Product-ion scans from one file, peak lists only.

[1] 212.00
{"peakList": {"50.0000": 100.00, "67.0000": 24.37, "95.0000": 24.37, "162.0000": 35.30}}
